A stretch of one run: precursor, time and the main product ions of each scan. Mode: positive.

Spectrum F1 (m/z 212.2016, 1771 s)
very strong (>50%):
86.1174 100.1325
strong (15-50%):
72.1068 141.1468 153.1749
medium (4-15%):
58.0182 123.1529 127.1584 194.1326 195.2441

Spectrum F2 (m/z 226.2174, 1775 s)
very strong (>50%):
226.2159
strong (15-50%):
86.1022 100.1148 141.1053 166.1147 167.1873
medium (4-15%):
123.1512 150.1602 168.1768 208.2547

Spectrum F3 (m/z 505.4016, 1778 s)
very strong (>50%):
497.0463
strong (15-50%):
445.1048 447.1842 487.2857 488.2588
medium (4-15%):
421.0949 423.1949 446.1979 448.1180 461.1550

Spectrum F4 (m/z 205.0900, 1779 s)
very strong (>50%):
149.1410
strong (15-50%):
164.0203 187.1022
medium (4-15%):
101.0815 121.1210 134.1243 143.1298 145.1160 147.1276 163.0934

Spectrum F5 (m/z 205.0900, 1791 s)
very strong (>50%):
149.0495
strong (15-50%):
164.0414 187.1404
medium (4-15%):
145.0829 188.0876
weak (<4%):
147.1633 159.1558 163.0905 191.1396

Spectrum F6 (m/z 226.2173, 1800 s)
very strong (>50%):
86.1060 100.1158 166.1238 167.1878
strong (15-50%):
141.0982 150.1198 208.1435
medium (4-15%):
123.1528 165.1693 209.2030

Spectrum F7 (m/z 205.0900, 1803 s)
very strong (>50%):
149.0742
strong (15-50%):
145.1272 163.2033 164.0284 177.1060 187.0869
medium (4-15%):
95.1310 135.1687 147.1002 188.0508

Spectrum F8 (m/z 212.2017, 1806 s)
very strong (>50%):
86.1209 100.1055 141.1220
strong (15-50%):
72.0780 123.1242 152.0994 153.1209 154.1665 195.2000
medium (4-15%):
194.1695

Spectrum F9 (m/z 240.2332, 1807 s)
very strong (>50%):
100.1095 180.1266 181.1560
strong (15-50%):
86.0964 141.1270 164.1614 182.0915 223.2002
medium (4-15%):
183.2072 222.2517

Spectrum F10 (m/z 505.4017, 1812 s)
very strong (>50%):
505.4049
strong (15-50%):
487.3169 488.2790 496.8032
medium (4-15%):
417.2862 421.1815 445.3807 447.3235 463.2781 497.4211

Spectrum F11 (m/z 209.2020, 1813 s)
very strong (>50%):
148.9854 152.1098 182.1791 191.0677
strong (15-50%):
100.1210 124.1650 167.1573
medium (4-15%):
138.1389 166.2033 168.1918

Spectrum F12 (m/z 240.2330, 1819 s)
very strong (>50%):
100.1248 180.1154 181.1862
strong (15-50%):
86.1037 123.1504 141.1248 164.1151 182.1106 222.1242 223.2093

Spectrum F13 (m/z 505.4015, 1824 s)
very strong (>50%):
487.3842 496.9088
strong (15-50%):
423.0614 445.1463 446.3047 447.2340 461.0276 469.3361 488.3071
medium (4-15%):
405.2277

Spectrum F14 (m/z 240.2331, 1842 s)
very strong (>50%):
100.0812 180.1141 181.1770
strong (15-50%):
86.1154 141.0720 164.1245 182.2303 222.2284 223.2584
medium (4-15%):
183.0631

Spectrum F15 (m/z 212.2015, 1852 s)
very strong (>50%):
212.2035
strong (15-50%):
86.1159 141.0946 152.1283
medium (4-15%):
127.1559 153.1757 194.2018 195.1702
weak (<4%):
126.1642 169.1956

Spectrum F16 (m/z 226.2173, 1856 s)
very strong (>50%):
100.1043 166.1078 167.1621
strong (15-50%):
141.1436 168.2011
medium (4-15%):
123.1145 169.2042 208.1822
weak (<4%):
136.1752 180.1468

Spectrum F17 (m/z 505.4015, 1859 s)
very strong (>50%):
487.2987 497.0246
strong (15-50%):
445.0718 447.2171 488.3375
medium (4-15%):
387.1472 419.9957 421.0749 446.2415 497.9782

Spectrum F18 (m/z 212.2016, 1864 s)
very strong (>50%):
72.0981 86.1201 100.0974 141.1104
strong (15-50%):
123.1314 152.1718 153.1310 194.1037
medium (4-15%):
127.1369 195.1625

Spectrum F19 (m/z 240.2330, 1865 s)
very strong (>50%):
100.1169 181.1586
strong (15-50%):
141.1329 164.1788 180.0775 223.2588
medium (4-15%):
123.1577 154.2025 198.2268 222.2376

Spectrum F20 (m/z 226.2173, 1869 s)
very strong (>50%):
86.1033 100.1013 166.0382 167.1855
strong (15-50%):
141.1482
medium (4-15%):
123.1322 127.1551 150.1643 184.2320 208.1623

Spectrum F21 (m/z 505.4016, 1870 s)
very strong (>50%):
445.1015 447.1355 487.2234 496.9471
strong (15-50%):
387.3379 421.0355 445.9298 461.2062 488.3529 497.5618

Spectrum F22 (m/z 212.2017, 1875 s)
very strong (>50%):
72.1013 100.1260 141.1549 152.1169
strong (15-50%):
153.1593 154.1852 170.2049 194.2161 195.2425
medium (4-15%):
127.1709

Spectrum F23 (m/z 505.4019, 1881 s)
very strong (>50%):
505.3979
strong (15-50%):
487.4751 488.3416 496.8374
medium (4-15%):
421.1079 429.4002 445.2610 447.1793 497.4670
weak (<4%):
419.3607

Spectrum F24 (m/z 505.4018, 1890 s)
very strong (>50%):
447.3384 487.3287 496.8988
strong (15-50%):
420.0569 431.2590 444.4331 445.3349 461.3072 488.2831 497.5296

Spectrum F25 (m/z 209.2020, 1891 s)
very strong (>50%):
209.2001
strong (15-50%):
139.0946 149.0591 152.1503 191.0558
medium (4-15%):
100.0975 124.1105 153.1965 167.1568 192.1992

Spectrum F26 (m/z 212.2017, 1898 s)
very strong (>50%):
86.1166 212.2039
strong (15-50%):
72.0836 100.1266 141.1063 152.1722
medium (4-15%):
123.1547 153.1399 194.1624 195.2476

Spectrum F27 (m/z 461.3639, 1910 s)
very strong (>50%):
141.0766 155.1638 289.1303 303.0924
strong (15-50%):
85.1077 99.0942 307.1861 321.2220
medium (4-15%):
403.0858 443.1890

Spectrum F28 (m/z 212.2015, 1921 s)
very strong (>50%):
212.2044
strong (15-50%):
72.0851 100.0848 141.1469 152.1331
medium (4-15%):
123.1525 153.1512 154.1389 170.2210 194.1674

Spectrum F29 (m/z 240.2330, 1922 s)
very strong (>50%):
240.2368
strong (15-50%):
100.1144 181.1721
medium (4-15%):
141.0617 164.1480 180.1107
weak (<4%):
154.1434 182.1832 222.1939 223.2494

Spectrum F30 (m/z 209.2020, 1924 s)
very strong (>50%):
139.0833 149.0705 152.0824 182.1411 191.0983 192.1918
strong (15-50%):
124.0947 153.1580 167.1415
medium (4-15%):
121.0907

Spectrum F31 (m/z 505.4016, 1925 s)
very strong (>50%):
445.1638 488.3042 496.8200
strong (15-50%):
420.9602 423.1956 446.3869 447.2830 461.2626 487.4151 497.4836

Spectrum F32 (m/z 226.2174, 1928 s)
very strong (>50%):
226.2135
strong (15-50%):
100.0989 166.1150 167.1359
medium (4-15%):
123.0778 141.1057 150.1495 168.1599 208.1519
weak (<4%):
209.2530

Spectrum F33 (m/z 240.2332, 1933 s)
very strong (>50%):
100.1066 180.1127 181.1308
strong (15-50%):
141.1175 164.2030
medium (4-15%):
182.1909 183.2159 194.2114 222.1705 223.1652

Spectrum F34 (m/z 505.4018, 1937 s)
very strong (>50%):
447.1064 487.2596 497.0770
strong (15-50%):
445.1567 446.0449 488.2852
medium (4-15%):
387.1306 417.3814 461.0686 469.2617

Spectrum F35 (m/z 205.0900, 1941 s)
very strong (>50%):
149.0562
strong (15-50%):
164.0462 187.2107
medium (4-15%):
119.0439 131.0439 135.1110 145.1303 147.0794 163.1551 177.1115

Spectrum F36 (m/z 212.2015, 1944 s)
very strong (>50%):
152.1943
strong (15-50%):
126.1451 154.1486 170.1585 194.1755 195.2231
medium (4-15%):
58.0608 69.0669 128.1645 193.1546

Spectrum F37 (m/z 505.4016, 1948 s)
very strong (>50%):
445.1360 496.9459
strong (15-50%):
421.1109 447.1554 469.3840 487.3386 488.3414
medium (4-15%):
355.0680 355.9916 446.1238

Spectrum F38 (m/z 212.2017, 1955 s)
very strong (>50%):
86.1079 100.1279
strong (15-50%):
72.0682 141.0689 152.1538
medium (4-15%):
154.1252 155.1304 169.1680 170.1577 194.1245

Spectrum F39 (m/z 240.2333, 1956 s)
very strong (>50%):
100.1008 180.1205 181.1862
strong (15-50%):
141.1361 164.2063 222.2058 223.2345
medium (4-15%):
123.0793 182.2343 183.1222

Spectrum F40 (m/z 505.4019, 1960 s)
very strong (>50%):
487.3187 497.0558
strong (15-50%):
420.1090 421.0826 445.2915 446.2751 447.1195 488.2584
medium (4-15%):
448.2937 461.0321

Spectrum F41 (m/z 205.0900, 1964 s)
very strong (>50%):
149.0426
strong (15-50%):
163.1758 164.0608 187.1517
medium (4-15%):
135.0085 145.1482 147.1564 159.1502 161.2043 177.1697

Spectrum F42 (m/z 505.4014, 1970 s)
very strong (>50%):
445.1580 487.3755 496.8946
strong (15-50%):
421.1551 428.9261 446.1858 447.1128 461.2623 488.4395 497.5142

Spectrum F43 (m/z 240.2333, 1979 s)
very strong (>50%):
240.2305
strong (15-50%):
100.1307 181.1839
medium (4-15%):
180.1210
weak (<4%):
86.1132 123.1022 154.1922 164.1411 222.1303 223.1748

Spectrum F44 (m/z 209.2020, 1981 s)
very strong (>50%):
139.1263 149.0173 152.1851 182.1965 191.1107 192.1575
strong (15-50%):
124.1577 167.1213
medium (4-15%):
125.1019 166.0486

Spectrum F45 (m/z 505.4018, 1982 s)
very strong (>50%):
447.1482 487.4311 488.2692 496.8386
strong (15-50%):
420.2808 421.0201 423.0560 445.0900 446.2365
medium (4-15%):
461.1537

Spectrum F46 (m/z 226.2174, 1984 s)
very strong (>50%):
86.1002 100.0855 166.0385 167.1398
strong (15-50%):
141.0930 150.1755
medium (4-15%):
123.0888 168.1491 208.1985 209.1652

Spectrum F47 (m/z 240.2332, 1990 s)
very strong (>50%):
240.2371
strong (15-50%):
100.1183 181.2351
medium (4-15%):
141.0947 164.2094 180.1636
weak (<4%):
183.1802 198.1616 222.2202 223.2632

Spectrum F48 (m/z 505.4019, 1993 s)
very strong (>50%):
496.9484
strong (15-50%):
445.3517 447.2988 487.2674 488.4015
medium (4-15%):
420.9842 428.4708 444.6943 446.1001 461.6796

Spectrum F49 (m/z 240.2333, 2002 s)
very strong (>50%):
100.0923 180.1172 181.1691
strong (15-50%):
86.0878 141.1317 164.1071 182.1533 223.2487
medium (4-15%):
123.0759 222.1259

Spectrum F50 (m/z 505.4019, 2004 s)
very strong (>50%):
487.3161 496.7832
strong (15-50%):
345.1479 431.3285 445.1903 447.0945 488.2845 497.4113
medium (4-15%):
355.2416 445.9850

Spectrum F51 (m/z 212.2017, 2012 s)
very strong (>50%):
86.1204 100.1239 141.1329
strong (15-50%):
72.0701 152.1698
medium (4-15%):
123.1427 142.1744 154.1281 194.2039 195.1255

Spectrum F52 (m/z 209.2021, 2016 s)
very strong (>50%):
149.0266 152.1977 182.2274 191.0724 192.1648
strong (15-50%):
100.1241 124.0558 139.0879 167.1691
medium (4-15%):
166.1591

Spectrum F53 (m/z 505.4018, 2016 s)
very strong (>50%):
487.4255 496.9929
strong (15-50%):
417.2017 421.1507 445.2007 447.2957 488.3173
medium (4-15%):
253.1104 420.0796 423.1077

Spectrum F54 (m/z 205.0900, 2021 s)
very strong (>50%):
149.1342
strong (15-50%):
164.0666
medium (4-15%):
145.0882 147.0255 161.1819 163.1488 177.0873
weak (<4%):
165.0321 188.1275 202.2083

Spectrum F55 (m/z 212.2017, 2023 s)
very strong (>50%):
212.2057
strong (15-50%):
100.1034 141.1129 152.1343
medium (4-15%):
123.1448 154.1835 155.1911 170.1920 194.2226 195.1932

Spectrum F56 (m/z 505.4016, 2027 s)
very strong (>50%):
445.1301 487.3589 488.4165 497.0611
strong (15-50%):
355.1638 417.3156 446.1275 447.2931 461.0959 463.2858

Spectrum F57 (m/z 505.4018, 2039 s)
very strong (>50%):
497.0056
strong (15-50%):
420.2570 445.1834 447.2169 487.3272 488.3149
medium (4-15%):
387.2236 421.0898 446.1872 469.3239

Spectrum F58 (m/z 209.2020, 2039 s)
very strong (>50%):
139.1684 149.0528 152.1478 191.1934 192.2183
strong (15-50%):
124.1683 138.0729 167.0840
medium (4-15%):
165.0320 206.2170

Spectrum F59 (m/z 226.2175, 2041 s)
very strong (>50%):
86.1019 166.0952
strong (15-50%):
141.1029 167.1748
medium (4-15%):
150.1079 208.2303 209.1740
weak (<4%):
126.1210 136.0599 140.1589

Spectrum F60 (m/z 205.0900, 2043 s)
very strong (>50%):
149.0372
strong (15-50%):
163.0842 164.0406 177.1389 187.2047
medium (4-15%):
121.1157 145.1302 147.1529 159.1168 161.1037

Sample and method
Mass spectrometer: LTQ Velos ETD
Run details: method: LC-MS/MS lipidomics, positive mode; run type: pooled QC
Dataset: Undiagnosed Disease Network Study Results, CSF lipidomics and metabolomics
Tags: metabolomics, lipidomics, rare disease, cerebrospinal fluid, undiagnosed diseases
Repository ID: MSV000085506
